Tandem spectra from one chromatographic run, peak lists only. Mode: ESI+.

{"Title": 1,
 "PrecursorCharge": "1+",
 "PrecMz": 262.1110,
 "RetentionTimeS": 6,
 "mzs": [73.0474, 91.0577, 221.0841, 239.0666, 239.0948],
 "intensities": [40, 48, 8, 5, 100]}

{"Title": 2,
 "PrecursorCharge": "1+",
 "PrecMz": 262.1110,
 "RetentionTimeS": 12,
 "mzs": [73.0474, 91.0578, 221.0851, 223.1395, 239.0950],
 "intensities": [44, 54, 11, 5, 100]}

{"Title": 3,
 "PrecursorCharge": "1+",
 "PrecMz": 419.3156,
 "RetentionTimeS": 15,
 "mzs": [55.0550, 57.0706, 59.9571, 71.0862, 85.1017, 101.8740, 119.0496, 128.1583, 149.0234, 221.0914],
 "intensities": [5, 49, 5, 100, 50, 5, 6, 5, 98, 12]}

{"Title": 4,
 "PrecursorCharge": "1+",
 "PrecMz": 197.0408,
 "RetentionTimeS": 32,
 "mzs": [57.0706, 156.0140, 174.0247, 192.0352, 197.0410],
 "intensities": [5, 10, 100, 53, 75]}

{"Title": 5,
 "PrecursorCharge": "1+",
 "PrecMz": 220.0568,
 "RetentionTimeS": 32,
 "mzs": [72.0953, 156.0143, 174.0249, 192.0353, 196.9063, 196.9404, 197.0410, 211.0892, 214.9502, 215.0512, 220.0540],
 "intensities": [6, 10, 100, 62, 6, 41, 94, 5, 9, 38, 5]}

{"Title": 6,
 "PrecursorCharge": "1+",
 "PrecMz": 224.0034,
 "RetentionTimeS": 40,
 "mzs": [55.0185, 80.9455, 116.9664, 130.9820, 139.9828, 144.9976, 153.9976, 155.9745, 169.9926, 172.0084, 177.9558, 184.9931, 196.0072, 197.9874, 200.9727, 201.0231, 214.0189, 224.0036],
 "intensities": [26, 10, 22, 70, 5, 100, 6, 11, 4, 61, 9, 7, 6, 12, 6, 19, 29, 16]}

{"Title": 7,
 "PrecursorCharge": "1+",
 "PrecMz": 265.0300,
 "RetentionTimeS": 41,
 "mzs": [65.8983, 67.0552, 69.0705, 104.9038, 116.9664, 118.8746, 130.9824, 144.9976, 154.9736, 172.0088, 197.9877, 200.0058, 214.0184, 224.0031, 242.0132],
 "intensities": [5, 6, 5, 5, 7, 7, 14, 18, 5, 15, 8, 5, 15, 13, 100]}

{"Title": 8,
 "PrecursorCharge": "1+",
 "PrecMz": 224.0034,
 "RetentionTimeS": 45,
 "mzs": [55.0185, 80.9454, 116.9665, 130.9821, 131.9532, 144.9976, 153.9978, 155.9748, 168.0128, 169.9930, 172.0085, 177.9563, 181.9931, 193.9649, 196.0080, 197.9873, 201.0239, 214.0190, 224.0032],
 "intensities": [28, 10, 27, 84, 4, 100, 7, 11, 5, 7, 56, 5, 6, 4, 12, 14, 16, 31, 19]}

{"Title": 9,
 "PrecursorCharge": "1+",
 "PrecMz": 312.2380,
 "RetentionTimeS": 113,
 "mzs": [57.0706, 74.0970, 85.8932, 255.9743, 273.9865, 298.0216],
 "intensities": [11, 100, 5, 8, 11, 8]}

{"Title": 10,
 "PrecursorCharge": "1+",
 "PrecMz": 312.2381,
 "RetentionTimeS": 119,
 "mzs": [57.0706, 63.0155, 74.0970, 195.9662, 273.9863, 298.0240],
 "intensities": [9, 6, 100, 6, 10, 12]}

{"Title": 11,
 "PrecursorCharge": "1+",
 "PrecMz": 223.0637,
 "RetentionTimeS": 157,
 "mzs": [69.9305, 78.9346, 79.9995, 81.0706, 91.0580, 114.0315, 191.9688, 209.0115, 223.0649],
 "intensities": [56, 47, 49, 62, 55, 50, 70, 69, 100]}

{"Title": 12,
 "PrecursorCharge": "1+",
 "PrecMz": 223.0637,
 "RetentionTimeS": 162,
 "mzs": [76.0268, 81.0709, 176.9825, 191.9689, 195.1019, 207.0325, 223.0640],
 "intensities": [39, 55, 51, 100, 47, 51, 70]}

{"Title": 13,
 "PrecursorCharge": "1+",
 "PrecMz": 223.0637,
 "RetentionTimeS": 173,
 "mzs": [65.8991, 188.8748, 209.0123, 223.0628],
 "intensities": [40, 42, 65, 100]}

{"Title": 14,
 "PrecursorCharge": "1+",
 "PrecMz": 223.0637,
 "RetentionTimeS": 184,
 "mzs": [86.8794, 134.1614, 135.0624, 146.9299, 176.9806, 182.9431, 184.1079, 223.0632],
 "intensities": [29, 29, 28, 33, 40, 30, 37, 100]}

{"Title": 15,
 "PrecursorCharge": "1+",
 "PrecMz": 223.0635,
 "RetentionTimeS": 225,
 "mzs": [56.9145, 57.9893, 72.0174, 75.9685, 86.0312, 209.0118, 209.1144, 223.0626],
 "intensities": [38, 43, 32, 36, 39, 44, 35, 100]}

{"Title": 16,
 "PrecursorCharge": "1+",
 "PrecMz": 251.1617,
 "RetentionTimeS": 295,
 "mzs": [55.0187, 59.0498, 157.9931, 209.9862, 213.9826, 227.9980, 232.0677, 251.1618],
 "intensities": [6, 31, 9, 6, 17, 67, 5, 100]}

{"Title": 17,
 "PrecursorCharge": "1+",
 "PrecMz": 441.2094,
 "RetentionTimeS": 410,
 "mzs": [79.0314, 81.0502, 120.1105, 303.3449, 305.0883, 441.2108],
 "intensities": [6, 6, 6, 7, 8, 100]}

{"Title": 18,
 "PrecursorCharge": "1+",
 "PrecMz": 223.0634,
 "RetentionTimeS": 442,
 "mzs": [63.0375, 127.0703, 167.1438, 171.9440, 199.9960, 205.8038, 220.2010, 220.9171, 220.9405, 223.0623],
 "intensities": [30, 29, 38, 43, 36, 39, 68, 52, 59, 100]}

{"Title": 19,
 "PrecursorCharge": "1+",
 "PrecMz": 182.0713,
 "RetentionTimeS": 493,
 "mzs": [61.9915, 72.9422, 96.9718, 112.9672, 116.9660, 130.9820, 144.8137, 158.9771, 159.0129, 159.0259, 159.9521, 160.9447, 179.0707, 182.0713],
 "intensities": [2, 3, 4, 4, 10, 34, 3, 27, 10, 3, 4, 4, 5, 100]}

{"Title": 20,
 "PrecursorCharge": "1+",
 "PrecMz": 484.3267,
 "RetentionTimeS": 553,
 "mzs": [57.0706, 72.8749, 73.0125, 73.9288, 74.0970, 151.9944, 152.9107, 217.8622, 270.7283, 279.8458, 294.9839, 327.7948, 329.2276, 457.8824, 469.7788],
 "intensities": [10, 8, 5, 6, 100, 5, 5, 12, 5, 6, 5, 6, 6, 6, 7]}

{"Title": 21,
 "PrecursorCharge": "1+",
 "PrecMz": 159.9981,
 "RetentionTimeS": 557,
 "mzs": [55.9351, 56.9354, 69.9925, 73.9491, 99.0979, 108.9510, 129.9523, 132.0444, 132.0635, 155.1904, 156.1304, 157.0898, 158.0463, 159.9981],
 "intensities": [8, 4, 2, 2, 2, 3, 4, 18, 6, 4, 4, 5, 17, 100]}

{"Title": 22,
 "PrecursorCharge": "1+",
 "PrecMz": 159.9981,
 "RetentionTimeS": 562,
 "mzs": [55.9350, 56.9355, 72.0811, 129.9518, 132.0448, 132.0639, 152.8405, 157.0835, 157.0955, 158.0525, 159.9981],
 "intensities": [4, 2, 3, 2, 15, 7, 2, 3, 3, 8, 100]}

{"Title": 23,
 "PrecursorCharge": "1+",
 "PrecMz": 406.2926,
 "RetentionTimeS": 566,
 "mzs": [62.0302, 74.0969, 218.1170, 250.1433, 390.8318, 398.4602, 402.3595, 406.2925],
 "intensities": [4, 16, 15, 7, 8, 16, 16, 100]}

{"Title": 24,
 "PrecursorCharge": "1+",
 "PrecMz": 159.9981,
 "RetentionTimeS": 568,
 "mzs": [55.9351, 56.9354, 59.9074, 80.1152, 117.9602, 118.9603, 132.0448, 132.0636, 147.9638, 148.0929, 159.9981],
 "intensities": [3, 2, 2, 2, 2, 3, 14, 6, 2, 2, 100]}

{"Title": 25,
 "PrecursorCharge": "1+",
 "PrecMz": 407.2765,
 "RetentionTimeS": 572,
 "mzs": [88.8628, 144.0050, 173.8148, 227.7712, 319.7378, 354.7384, 389.7199, 399.3961, 403.3196, 407.2766],
 "intensities": [5, 6, 8, 7, 9, 11, 9, 17, 26, 100]}

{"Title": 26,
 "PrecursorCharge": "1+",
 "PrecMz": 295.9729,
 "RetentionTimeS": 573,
 "mzs": [79.9985, 158.0471, 159.0217, 159.9981, 160.9833, 161.9858, 218.1187, 238.0165, 248.2070],
 "intensities": [6, 17, 38, 100, 36, 11, 15, 8, 8]}

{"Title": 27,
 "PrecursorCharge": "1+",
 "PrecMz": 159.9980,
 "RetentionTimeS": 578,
 "mzs": [55.9353, 132.0444, 132.0637, 151.0181, 152.8315, 152.9226, 155.1909, 156.1395, 157.0827, 158.0435, 158.0592, 159.9981],
 "intensities": [2, 17, 5, 4, 3, 3, 4, 11, 3, 12, 10, 100]}

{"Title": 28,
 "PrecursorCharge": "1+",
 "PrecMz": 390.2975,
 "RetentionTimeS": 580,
 "mzs": [74.0968, 183.9246, 185.1461, 265.7801, 355.7549, 375.8994, 377.3462, 379.2931, 380.9419, 382.9151, 388.2903, 390.3006],
 "intensities": [14, 4, 4, 4, 5, 5, 6, 6, 8, 11, 6, 100]}

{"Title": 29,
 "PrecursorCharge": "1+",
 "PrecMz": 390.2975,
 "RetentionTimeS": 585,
 "mzs": [74.0969, 207.9615, 219.9687, 380.9622, 382.9241, 390.2996],
 "intensities": [11, 5, 10, 9, 9, 100]}

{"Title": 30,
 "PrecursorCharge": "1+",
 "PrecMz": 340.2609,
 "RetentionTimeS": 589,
 "mzs": [57.0705, 73.9289, 73.9415, 74.0969, 75.0341, 98.0319, 98.9845, 99.9511],
 "intensities": [13, 7, 4, 100, 4, 4, 41, 5]}

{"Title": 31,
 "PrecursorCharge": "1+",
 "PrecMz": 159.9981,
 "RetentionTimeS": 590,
 "mzs": [125.0255, 132.0449, 132.0645, 151.9199, 152.0002, 153.8391, 156.1348, 156.1476, 157.0899, 158.0486, 158.0624, 159.9982],
 "intensities": [3, 10, 5, 3, 4, 5, 10, 7, 13, 14, 5, 100]}

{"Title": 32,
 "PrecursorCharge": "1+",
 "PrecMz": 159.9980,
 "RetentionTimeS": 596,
 "mzs": [132.0445, 132.0639, 152.8396, 157.0857, 158.0433, 158.0592, 159.9980],
 "intensities": [10, 5, 3, 4, 10, 8, 100]}

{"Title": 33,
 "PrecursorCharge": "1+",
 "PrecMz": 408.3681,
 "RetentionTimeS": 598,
 "mzs": [57.0705, 73.0120, 73.9291, 74.0970],
 "intensities": [9, 5, 5, 100]}

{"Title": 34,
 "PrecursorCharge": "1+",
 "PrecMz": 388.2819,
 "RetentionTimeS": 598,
 "mzs": [50.9054, 74.0967, 132.8621, 172.1895, 184.8888, 332.9283, 358.7077, 363.2690, 368.8202, 370.0718, 372.2468, 375.4342, 377.3804, 380.9736, 386.2777, 388.2815],
 "intensities": [3, 7, 4, 4, 8, 5, 5, 6, 6, 6, 6, 6, 14, 11, 8, 100]}

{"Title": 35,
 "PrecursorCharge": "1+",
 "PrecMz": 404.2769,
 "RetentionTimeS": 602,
 "mzs": [53.0000, 74.0969, 218.1238, 241.2274, 400.3502, 404.2756],
 "intensities": [5, 30, 17, 11, 46, 100]}

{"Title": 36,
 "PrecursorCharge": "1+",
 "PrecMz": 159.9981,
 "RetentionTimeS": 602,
 "mzs": [132.0446, 132.0635, 142.1703, 152.9164, 156.1394, 157.0963, 158.0439, 158.0593, 159.9981],
 "intensities": [11, 4, 3, 3, 9, 5, 7, 8, 100]}

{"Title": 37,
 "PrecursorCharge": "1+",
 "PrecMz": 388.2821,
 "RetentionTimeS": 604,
 "mzs": [74.0969, 89.0598, 185.1003, 188.8189, 214.2141, 377.3907, 380.9756, 388.2848],
 "intensities": [26, 9, 7, 11, 8, 10, 21, 100]}

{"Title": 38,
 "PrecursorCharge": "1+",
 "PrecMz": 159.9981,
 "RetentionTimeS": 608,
 "mzs": [132.0445, 132.0639, 155.1968, 157.0907, 158.0533, 159.9981],
 "intensities": [8, 3, 3, 6, 12, 100]}

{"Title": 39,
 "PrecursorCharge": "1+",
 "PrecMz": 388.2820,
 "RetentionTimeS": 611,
 "mzs": [74.0969, 184.8898, 224.2006, 269.9471, 291.7168, 311.9224, 350.1572, 358.3795, 362.0010, 365.0684, 365.3760, 373.8247, 373.8715, 377.3685, 380.9507, 388.2829],
 "intensities": [4, 7, 4, 5, 5, 5, 7, 6, 6, 7, 6, 12, 7, 11, 22, 100]}

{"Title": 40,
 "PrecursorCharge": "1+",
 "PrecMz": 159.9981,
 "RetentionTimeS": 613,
 "mzs": [132.0443, 132.0643, 143.9829, 151.0180, 151.9997, 152.8368, 154.1091, 154.8079, 155.2003, 156.1396, 158.0511, 159.9981],
 "intensities": [8, 3, 3, 3, 2, 4, 2, 2, 4, 8, 20, 100]}

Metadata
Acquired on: Q Exactive HF
Study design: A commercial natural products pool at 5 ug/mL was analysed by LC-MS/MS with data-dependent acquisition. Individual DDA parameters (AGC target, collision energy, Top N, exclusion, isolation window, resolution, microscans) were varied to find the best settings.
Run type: blank
Title: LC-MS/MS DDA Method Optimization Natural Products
